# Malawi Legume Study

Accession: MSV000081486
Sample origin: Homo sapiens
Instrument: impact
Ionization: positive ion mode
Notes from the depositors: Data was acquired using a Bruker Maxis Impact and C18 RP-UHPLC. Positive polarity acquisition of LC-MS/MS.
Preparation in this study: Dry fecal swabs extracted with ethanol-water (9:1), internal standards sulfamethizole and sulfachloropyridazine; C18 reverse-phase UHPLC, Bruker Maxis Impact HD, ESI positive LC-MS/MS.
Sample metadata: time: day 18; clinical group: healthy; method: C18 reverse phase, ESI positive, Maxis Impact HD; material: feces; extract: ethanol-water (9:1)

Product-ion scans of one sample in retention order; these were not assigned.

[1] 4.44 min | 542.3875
mz	140.0694	284.1180	296.9830	344.1322	444.4205	445.4166	479.9585	498.0989	509.6197	542.3952
I(rel)	84	112	165	140	999	448	87	90	90	797

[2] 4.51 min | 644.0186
mz	100.9519	241.0312	272.0952	279.1414	337.1111	440.3869	561.3389	585.1881	594.7820	644.0102
I(rel)	83	75	75	83	215	80	86	94	80	999

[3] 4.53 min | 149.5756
mz	105.0209	105.0345	108.0365	118.0567	122.0230	126.0400	132.1038
I(rel)	860	999	666	777	444	999	610

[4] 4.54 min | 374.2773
mz	159.1162	213.1630	227.1805	239.1794	245.1527	254.2042	337.2556	355.2632	356.2667	374.2765
I(rel)	57	63	48	132	72	56	70	999	266	108

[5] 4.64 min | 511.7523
mz	161.1313	279.0406	335.0238	481.0868	491.2448	491.7361	500.2486	500.7492	501.2556	511.7530
I(rel)	80	265	79	147	172	145	999	511	305	131

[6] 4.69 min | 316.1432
mz	124.0746	149.0592	150.0627	159.0723	180.1019	194.0932	202.9874	246.1595	258.0653	272.0438
I(rel)	94	999	107	62	230	66	59	105	84	107

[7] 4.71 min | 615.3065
mz	255.2089	313.1493	383.3319	384.3332	401.3445	413.2301	455.9740	493.1899	511.2177	613.2776
I(rel)	154	246	999	396	265	226	174	203	193	210

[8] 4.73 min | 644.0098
mz	83.9409	86.0939	134.0118	222.9921	297.9905	334.1836	545.3894	612.0085	613.2524	644.0094
I(rel)	107	107	107	90	87	107	93	107	99	999

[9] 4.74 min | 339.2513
mz	120.0603	163.0790	220.9462	286.1143	298.9992	299.0712	300.9410	304.0507	337.1037	339.2467
I(rel)	89	49	74	83	58	54	47	78	999	762

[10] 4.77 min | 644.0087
mz	123.0848	227.1192	299.1411	301.0232	318.9756	501.2792	601.0218	621.7048	640.2415	644.0064
I(rel)	133	110	173	90	120	127	103	133	97	999

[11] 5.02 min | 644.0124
mz	206.9961	223.1532	261.0907	320.9887	358.0443	368.3270	422.1251	473.2497	622.0316	644.0070
I(rel)	87	103	113	97	122	119	129	93	119	999

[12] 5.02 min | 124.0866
mz	95.0896	124.0868
I(rel)	66	999

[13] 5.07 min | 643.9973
mz	214.8094	299.1341	308.8258	448.2480	471.6657	544.0684	559.1912	574.6212	590.7733	642.1972
I(rel)	777	999	710	644	599	821	644	688	777	622

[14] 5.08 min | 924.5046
mz	127.0404	145.0436	217.1965	423.3610	424.3565	425.3615	567.4012	600.3961	743.4285	922.0024
I(rel)	407	307	362	999	220	265	548	300	234	245

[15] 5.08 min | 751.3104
mz	177.0535	360.0403	382.9298	414.8741	437.1538	437.1965	438.1999	439.2107	683.0614	749.4283
I(rel)	89	163	110	89	104	999	222	95	89	113

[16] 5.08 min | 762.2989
mz	225.1023	241.1335	271.1512	299.1379	300.1418	301.1447	475.1710	476.1747	477.1802	583.2524
I(rel)	35	104	39	999	149	39	773	171	38	60

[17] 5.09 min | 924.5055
mz	127.0375	145.0495	177.0373	217.1991	423.3641	424.3692	567.4003	568.4110	585.4240	922.0231
I(rel)	214	617	193	191	999	361	367	264	193	204

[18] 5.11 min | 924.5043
mz	145.0534	163.0557	406.3630	423.3640	424.3727	441.3707	567.3977	568.3986	922.0035	924.5088
I(rel)	289	148	192	999	346	232	182	135	399	192

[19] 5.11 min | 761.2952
mz	226.1177	241.1330	271.1408	287.1450	299.1388	300.1408	457.1630	475.1703	476.1720	759.3057
I(rel)	40	145	45	46	999	196	59	693	229	41

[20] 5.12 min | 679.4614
mz	133.0979	291.1939	365.1288	382.0017	439.2715	473.1894	539.5278	554.4312	636.9747	679.4594
I(rel)	67	67	111	82	61	57	75	77	73	999

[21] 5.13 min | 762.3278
mz	226.1109	241.1348	271.1397	299.1388	300.1436	301.1471	457.1593	475.1693	476.1754	477.1786
I(rel)	43	56	44	999	163	61	40	640	297	54

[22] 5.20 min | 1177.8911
mz	201.1629	339.2692	357.2806	358.2846	359.2873	375.2904	376.2967	785.5956	786.6014	787.6010
I(rel)	24	32	999	266	43	103	28	326	153	43

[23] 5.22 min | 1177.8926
mz	339.2697	357.2806	358.2848	359.2905	375.2917	376.2956	393.3022	785.5961	786.5970	787.6017
I(rel)	33	999	224	24	96	24	23	304	154	48

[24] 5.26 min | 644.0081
mz	118.0870	182.9819	254.0683	314.2779	339.0061	449.2421	483.7068	622.0371	640.9738	644.0075
I(rel)	88	100	103	88	116	88	91	85	91	999

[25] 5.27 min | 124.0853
mz	80.0501	108.0433	112.0348	124.0865
I(rel)	48	40	42	999

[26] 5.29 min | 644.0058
mz	85.0307	170.9867	243.0219	279.1289	357.2389	516.9993	562.2816	641.3586	642.3391	644.0103
I(rel)	85	88	110	97	97	91	122	119	88	999

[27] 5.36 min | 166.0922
mz	84.9603	121.0783	124.0864	128.0403	144.9872	149.0934	166.0915
I(rel)	303	55	999	99	55	66	495

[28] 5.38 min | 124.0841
mz	83.0612	84.0530	99.9493	124.0864
I(rel)	44	26	35	999

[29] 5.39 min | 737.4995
mz	270.9397	273.0373	278.9302	313.2940	340.2239	355.4127	462.8685	519.7104	607.9034	737.4991
I(rel)	82	97	106	82	79	73	97	76	100	999

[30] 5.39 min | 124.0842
mz	123.0891	124.0221	124.0365	124.0866
I(rel)	148	32	48	999

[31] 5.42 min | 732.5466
mz	115.0743	175.1315	184.0721	341.0296	435.1165	448.5175	546.1533	661.5193	715.5181	732.5438
I(rel)	273	320	400	240	233	240	280	233	400	999

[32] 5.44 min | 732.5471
mz	116.0742	117.0888	118.0847	175.1301	202.0896	274.1104	291.2202	521.2539	665.9758	732.5372
I(rel)	311	622	311	377	302	283	490	302	264	999

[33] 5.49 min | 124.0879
mz	80.9921	124.0873
I(rel)	55	999

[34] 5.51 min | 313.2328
mz	84.9878	105.0337	137.0994	143.1041	145.1000	149.0568	150.0682	250.0205	273.0586	313.2345
I(rel)	67	104	64	67	67	396	75	80	70	999

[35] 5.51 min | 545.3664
mz	150.1325	163.1131	168.0371	341.1112	431.2476	460.8847	483.3490	524.0583	541.0504	545.3622
I(rel)	83	74	83	96	77	77	86	99	83	999

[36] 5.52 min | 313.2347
mz	112.0644	132.0506	148.8582	149.0601	154.9377	175.0361	187.1085	192.0308	294.2297	313.2355
I(rel)	50	56	33	361	33	39	66	37	42	999

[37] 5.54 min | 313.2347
mz	136.0909	149.0592	150.0655	159.0993	162.9976	172.9532	226.8764	263.0233	271.1685	313.2343
I(rel)	42	435	31	31	37	30	32	32	32	999

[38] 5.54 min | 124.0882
mz	84.9562	103.0245	107.0604	120.9745	124.0861
I(rel)	42	61	104	53	999

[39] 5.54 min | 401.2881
mz	115.9614	159.0080	197.1164	227.9585	231.7921	271.0377	303.0411	366.2521	391.0172	401.2878
I(rel)	166	121	78	86	121	78	78	124	97	999

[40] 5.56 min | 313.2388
mz	105.0329	149.0555	155.1085	213.0467	213.1159	240.0175	266.9015	291.6786	311.1818	313.2342
I(rel)	50	306	40	38	47	41	54	43	50	999

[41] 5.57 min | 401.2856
mz	115.0874	137.0976	216.9868	227.9634	231.1594	348.0272	371.9626	381.0455	399.3137	401.2881
I(rel)	72	65	70	72	92	106	88	81	97	999

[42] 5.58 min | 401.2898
mz	120.0706	178.0107	192.9968	357.0069	357.2409	381.7512	382.3239	384.4436	399.3041	401.2899
I(rel)	68	59	61	59	61	70	72	57	248	999

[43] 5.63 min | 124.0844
mz	83.0638	84.0451	84.9486	84.9608	102.9477	113.9675	124.0860
I(rel)	27	19	19	42	14	14	999

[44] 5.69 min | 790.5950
mz	117.0920	131.0772	168.0406	184.0737	193.9371	287.9329	291.2113	351.0709	410.2740	790.5958
I(rel)	584	340	821	999	229	274	229	229	252	932

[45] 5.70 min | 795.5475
mz	154.1287	184.0723	313.2692	389.0520	509.2270	538.5272	571.1409	777.5618	791.5804	795.5482
I(rel)	25	19	16	20	18	44	19	19	18	999

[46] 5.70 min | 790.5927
mz	117.0902	168.0383	184.0727	372.1810	522.2615	535.4808	680.9854	708.9380	773.5666	790.5877
I(rel)	638	555	465	201	243	236	270	180	340	999

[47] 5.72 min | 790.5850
mz	99.0572	168.0361	169.0882	184.0748	209.0633	233.1772	421.8467	644.0255	786.6204	790.5925
I(rel)	255	255	197	433	318	235	204	204	197	999

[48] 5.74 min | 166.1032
mz	82.0296	119.9508	120.0795	124.0862	125.0811	143.9987	148.0508	148.0810	149.0690	153.0035
I(rel)	113	122	145	999	172	176	99	99	149	167

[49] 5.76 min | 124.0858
mz	83.0561	124.0864
I(rel)	37	999

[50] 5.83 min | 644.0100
mz	154.9317	243.0179	314.2790	317.0614	328.1892	500.3146	513.1346	539.2745	629.3207	644.0091
I(rel)	95	92	116	199	86	128	89	89	98	999

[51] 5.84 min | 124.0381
mz	83.0603	84.0424	107.0600
I(rel)	999	800	774

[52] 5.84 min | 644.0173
mz	154.9348	173.0200	207.0052	213.9655	317.0636	432.8666	560.9013	639.8177	640.6298	644.0085
I(rel)	72	77	72	124	178	77	82	84	96	999

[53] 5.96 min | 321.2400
mz	81.0706	90.9740	95.0849	167.0457	238.0371	243.1516	246.9733	319.1895	319.2151	321.2392
I(rel)	81	62	85	98	91	65	101	81	85	999

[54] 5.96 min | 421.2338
mz	146.9873	180.9897	313.1974	321.1169	321.1470	355.2075	355.2405	368.9198	419.1761	421.2370
I(rel)	48	121	36	37	78	37	48	45	113	999

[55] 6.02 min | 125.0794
mz	83.0599	84.9580	102.9750	107.0625	123.0652	125.0832
I(rel)	345	362	144	115	126	999

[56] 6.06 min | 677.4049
mz	285.2553	294.2836	536.5276	537.4888	538.5161	539.5150	592.1272	615.8246	631.4045	677.4085
I(rel)	98	98	111	108	205	138	98	101	195	999

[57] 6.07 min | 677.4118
mz	181.0789	245.7697	536.5462	537.4814	538.5074	539.5157	631.3985	640.7874	673.5694	677.4129
I(rel)	87	114	87	92	129	87	129	99	87	999

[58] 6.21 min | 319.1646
mz	75.0426	88.0431	199.0784	204.1069	228.9778	261.1519	263.2978	268.1550	275.1157	303.2314
I(rel)	848	908	727	999	757	878	878	727	757	757

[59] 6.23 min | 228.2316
mz	126.0307	149.0872	155.0757	156.8186	169.1253	186.9431	195.0859	204.9711	205.0153	228.2298
I(rel)	85	72	72	132	94	66	69	85	82	999

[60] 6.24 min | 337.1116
mz	99.9912	119.0657	141.1281	143.8631	164.1523	177.0143	250.9297	266.9165	335.1871	335.3015
I(rel)	999	577	538	423	519	519	442	519	634	442

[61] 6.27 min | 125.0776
mz	83.0599	84.0420	84.9591	125.0782
I(rel)	214	77	196	999

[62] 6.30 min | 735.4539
mz	89.0615	184.0739	185.0903	244.9971	256.1680	423.1992	591.5707	689.4583	732.4845	735.4493
I(rel)	81	535	102	70	75	110	72	110	91	999

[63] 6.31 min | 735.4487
mz	162.1167	184.0730	455.1344	591.5261	593.5556	689.0924	689.4369	731.4954	733.5504	735.4488
I(rel)	105	718	105	157	102	118	157	134	115	999

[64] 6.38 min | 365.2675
mz	116.0067	119.0497	137.0598	145.0946	179.1855	195.1282	255.2140	342.2561	363.2017	365.2685
I(rel)	54	60	60	54	69	84	75	54	62	999

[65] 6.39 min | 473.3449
mz	117.0905	175.1306	183.0434	197.0119	263.1153	291.0797	301.7512	338.0955	382.0407	473.3445
I(rel)	86	83	83	72	101	78	121	75	138	999

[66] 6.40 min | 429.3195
mz	145.0616	187.1070	264.0759	272.9472	329.9498	343.9348	410.7579	416.8715	422.9943	429.3192
I(rel)	72	83	67	64	78	75	70	83	67	999

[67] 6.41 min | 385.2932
mz	144.0885	175.1493	217.1927	329.0790	331.9070	339.2240	364.9995	383.0657	383.2072	385.2917
I(rel)	70	62	70	67	60	65	72	62	98	999

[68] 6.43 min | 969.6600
mz	205.1587	268.0517	291.2158	305.0052	470.2366	499.0998	552.9229	559.2053	587.2606	621.4055
I(rel)	945	702	756	783	702	837	837	783	999	675

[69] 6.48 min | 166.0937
mz	84.9589	107.0622	124.0872	125.0739	143.9864	147.9864	148.0880	149.0651	162.0155	166.0970
I(rel)	135	166	999	77	80	63	126	75	80	836

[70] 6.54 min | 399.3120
mz	97.0619	136.9556	157.0833	173.9964	175.1477	192.0163	204.1823	273.3206	275.1569	399.3084
I(rel)	73	100	82	79	85	82	88	113	104	999

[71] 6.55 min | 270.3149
mz	85.1012	128.0760	134.1783	135.0026	146.0704	184.0703	229.1059	230.0151	230.1339	270.3168
I(rel)	73	85	57	52	47	50	50	47	59	999

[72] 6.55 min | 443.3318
mz	149.1340	165.0914	201.1630	215.1814	237.1501	288.2544	367.2329	423.3504	441.3712	443.3353
I(rel)	91	290	165	88	70	77	86	140	134	999

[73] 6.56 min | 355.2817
mz	77.0035	90.9781	95.0142	216.9143	238.0229	283.2342	296.9509	331.3201	348.1399	355.2816
I(rel)	85	62	62	77	80	70	102	65	87	999

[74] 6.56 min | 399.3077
mz	85.0286	128.9458	144.1028	185.0759	213.0587	277.1140	296.3022	353.2118	379.2307	399.3073
I(rel)	133	74	89	74	74	117	74	92	74	999

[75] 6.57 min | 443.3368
mz	109.1043	120.0859	143.1166	151.0710	154.9451	155.0411	224.0585	268.1155	316.9807	443.3371
I(rel)	76	84	67	78	81	67	73	73	78	999

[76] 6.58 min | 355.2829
mz	95.0854	99.1161	213.1158	215.1278	262.0973	313.2963	327.9526	334.2439	345.2159	355.2810
I(rel)	75	65	72	56	54	100	107	58	65	999

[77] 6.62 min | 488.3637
mz	97.1020	114.1375	120.0130	157.0131	313.2788	325.1245	370.2875	434.0635	469.3238	488.3568
I(rel)	121	101	109	109	137	101	166	101	113	999

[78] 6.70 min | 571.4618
mz	89.0594	133.0880	313.2771	367.2183	371.2285	372.2267	421.1598	554.4186	569.2859	571.4622
I(rel)	287	999	204	215	988	403	188	210	309	580

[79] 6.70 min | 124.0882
mz	107.0595	112.0439	122.0751	124.0862
I(rel)	23	41	19	999

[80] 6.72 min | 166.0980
mz	105.0431	120.0786	123.0892	124.0861	125.0750	125.0916	137.1039	148.0603	148.0763	166.1002
I(rel)	95	54	54	533	63	56	77	61	65	999

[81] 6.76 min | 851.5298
mz	87.0439	181.0888	377.2617	378.2648	589.5411	805.5298	810.5537	848.5541	849.5660	851.5354
I(rel)	215	67	259	76	99	95	67	80	65	999

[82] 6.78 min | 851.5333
mz	87.0421	283.0229	377.2685	378.2799	588.5361	690.4677	805.5319	847.5853	848.5690	851.5359
I(rel)	73	66	125	84	87	57	75	95	93	999

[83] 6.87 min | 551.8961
mz	117.0915	175.1346	184.0693	186.1243	186.1433	193.1086	195.1041	256.2147	284.2830	479.9555
I(rel)	999	597	581	671	745	462	462	507	492	462

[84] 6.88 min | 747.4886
mz	123.0789	124.9977	157.1612	183.0648	184.0729	186.0778	356.9245	744.3588	745.6340	747.4864
I(rel)	77	94	118	70	999	75	77	79	123	287

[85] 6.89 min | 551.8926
mz	81.0294	86.1062	139.0754	157.1012	186.1263	215.1511	244.1637	273.1877	413.2838	418.2896
I(rel)	695	673	825	673	739	803	630	999	782	673

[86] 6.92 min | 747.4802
mz	184.0724	310.3166	313.2846	503.2070	508.4829	552.5436	700.9742	707.1125	745.6225	747.4834
I(rel)	999	80	96	80	86	83	118	83	86	420

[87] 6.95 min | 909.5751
mz	200.9988	650.9413	655.6332	658.3211	763.4587	817.0298	905.6260	906.5757	906.6490	909.5709
I(rel)	84	93	86	74	72	79	181	100	105	999

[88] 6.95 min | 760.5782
mz	89.0578	124.9982	184.0733	185.0810	195.0050	198.9699	414.1795	414.9216	414.9495	632.1475
I(rel)	75	61	999	64	137	46	49	49	46	40

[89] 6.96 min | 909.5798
mz	87.0433	251.2630	317.0569	466.3447	538.1758	863.5872	864.5812	905.6069	906.6302	909.5781
I(rel)	149	61	87	61	68	132	63	107	68	999

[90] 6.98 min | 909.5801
mz	200.9589	408.9523	644.8821	724.6154	839.9745	863.5247	863.5781	905.6213	907.6516	909.5748
I(rel)	46	51	46	51	51	60	62	150	58	999

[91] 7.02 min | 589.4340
mz	133.0822	161.1379	195.9681	287.3480	337.0988	377.3083	383.8883	529.2693	553.3644	589.4299
I(rel)	85	91	94	78	100	85	81	85	81	999

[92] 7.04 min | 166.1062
mz	84.9592	124.0870	125.0688	125.0883	149.0860	150.0233
I(rel)	206	999	98	233	56	62

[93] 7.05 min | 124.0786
mz	79.0527	83.0610	84.0533	107.0620
I(rel)	500	749	316	999

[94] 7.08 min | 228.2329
mz	84.0822	90.9765	99.1017	101.0419	109.0941	139.0312	149.0118	150.0746	158.0910	228.2344
I(rel)	36	124	49	50	40	45	40	29	29	999

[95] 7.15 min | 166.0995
mz	85.0390	122.0691	124.0537	124.0848	125.0715	138.9905	166.0988
I(rel)	42	65	42	425	148	62	999

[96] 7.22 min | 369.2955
mz	95.0835	109.1031	122.0262	147.0108	199.0959	234.2608	309.1771	367.1881	367.3223	369.2963
I(rel)	78	78	66	73	76	89	61	66	63	999

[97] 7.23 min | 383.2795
mz	80.9479	128.9551	184.0720	268.0806	283.0141	333.8699	364.2916	365.3000	381.2439	383.2758
I(rel)	57	57	77	64	73	61	86	86	80	999

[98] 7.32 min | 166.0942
mz	82.0653	83.0586	84.9593	124.0863	125.0710	137.0819	148.0913	149.0955	150.0695	166.0981
I(rel)	73	70	63	894	115	75	75	133	55	999

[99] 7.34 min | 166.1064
mz	84.9571	120.9823	124.0876	125.0700	125.0869	134.9921	148.0891	151.0092
I(rel)	44	52	999	152	110	52	84	50

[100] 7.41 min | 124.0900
mz	83.0623	84.0447	97.0758	124.0874
I(rel)	15	8	10	999
